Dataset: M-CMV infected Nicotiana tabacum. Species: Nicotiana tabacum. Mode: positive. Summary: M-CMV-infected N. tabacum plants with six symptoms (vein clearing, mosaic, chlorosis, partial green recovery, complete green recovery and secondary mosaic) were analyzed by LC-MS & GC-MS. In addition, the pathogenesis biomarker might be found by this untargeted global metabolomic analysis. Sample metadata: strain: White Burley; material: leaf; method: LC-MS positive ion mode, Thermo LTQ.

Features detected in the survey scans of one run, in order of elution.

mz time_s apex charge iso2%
721.8 337 7.6e4 1 -
308.1 337 9.1e4 - -
95.7 338 1.1e5 - -
954.4 339 6.6e5 1 17
444.3 339 2.6e5 1 6
959.8 340 2.2e6 1 19
953.8 340 1.1e5 - -
536.2 341 2.3e5 1 -
538.2 341 7.9e4 1 27
890.4 341 7.5e4 - -
699.7 341 1.9e5 - -
797.8 341 9.7e4 1 26
601.6 343 1.0e5 1 -
915.9 343 1.2e5 1 26
306.1 344 2.5e5 1 -
256.4 344 1.0e5 1 -
700.5 345 3.5e5 - -
777.8 345 2.0e5 1 -
772.4 345 1.3e5 - -
348.2 346 2.7e6 1 4
683.1 346 2.4e6 1 5
353.4 346 1.1e6 1 4
347.6 346 5.0e5 - -
331.2 346 1.1e5 - -
880.1 347 1.1e5 - -
880.6 350 8.1e4 - -
941.9 351 1.8e5 1 19
771.8 351 6.1e5 1 17
766.4 351 3.1e5 1 15
813.8 352 1.2e5 1 -
803.8 355 1.3e5 1 -
551.6 356 1.6e5 1 -
568.6 356 1.4e5 1 10
599.5 356 1.0e5 1 24
284.4 358 1.1e5 1 -
799.8 359 2.7e5 - -
792.5 360 2.3e6 1 14
791.8 360 3.5e5 - -
391.2 360 3.4e5 1 -
95.5 360 7.5e4 - -
797.8 361 1.8e6 1 -
96.1 361 3.7e5 - -
388.1 361 1.5e5 1 -
388.3 361 9.0e4 1 -
739.2 362 4.2e6 1 6
376.2 362 3.8e6 1 -
381.4 362 1.3e6 1 3
359.3 362 1.7e5 1 5
714.4 362 1.2e5 1 -
737.0 362 1.5e5 - -
411.4 366 8.2e5 - -
808.5 366 1.5e5 - -
395.3 367 5.9e6 1 3
811.2 367 3.1e6 1 -
412.0 367 6.6e5 1 2
417.5 367 3.7e5 1 6
803.1 367 3.1e5 - -
809.7 367 1.4e5 - -
826.8 367 1.3e5 1 -
409.9 367 1.2e5 - -
814.4 367 9.4e4 1 19
825.9 367 7.7e4 - -
804.8 367 3.7e6 - -
394.7 367 6.7e5 - -
611.4 368 1.4e5 - -
612.3 368 9.4e4 - -
589.6 369 8.7e4 1 19
608.5 370 5.0e5 1 -
610.5 370 3.5e5 - -
967.9 371 1.0e5 1 -
699.8 371 9.4e4 - -
880.2 372 1.7e5 1 -
634.5 372 2.4e5 1 17
798.4 373 9.2e4 1 -
931.8 373 2.6e5 1 20
926.4 373 2.0e5 1 20
790.5 373 1.1e5 - -
914.5 374 7.5e4 - -
885.7 375 8.4e4 1 -
890.5 375 8.3e4 1 -
160.9 376 1.2e5 - -
700.5 376 1.8e5 1 18
773.8 376 1.3e5 1 26
638.5 376 8.4e4 1 -
768.4 377 6.1e5 1 15
186.7 377 1.5e5 - -
904.2 377 7.6e4 - -
93.0 379 9.0e4 - -
198.9 380 1.1e5 - -
96.8 382 2.8e6 1 -
195.9 382 2.9e5 - -
180.1 382 1.0e5 - -
304.1 383 1.2e5 - -
195.2 384 1.1e5 - -
105.8 384 9.4e4 - -
204.1 385 8.2e4 - -
96.1 385 8.2e5 - -
198.0 385 1.2e5 - -
95.6 387 2.8e5 - -
91.0 405 7.8e4 - -
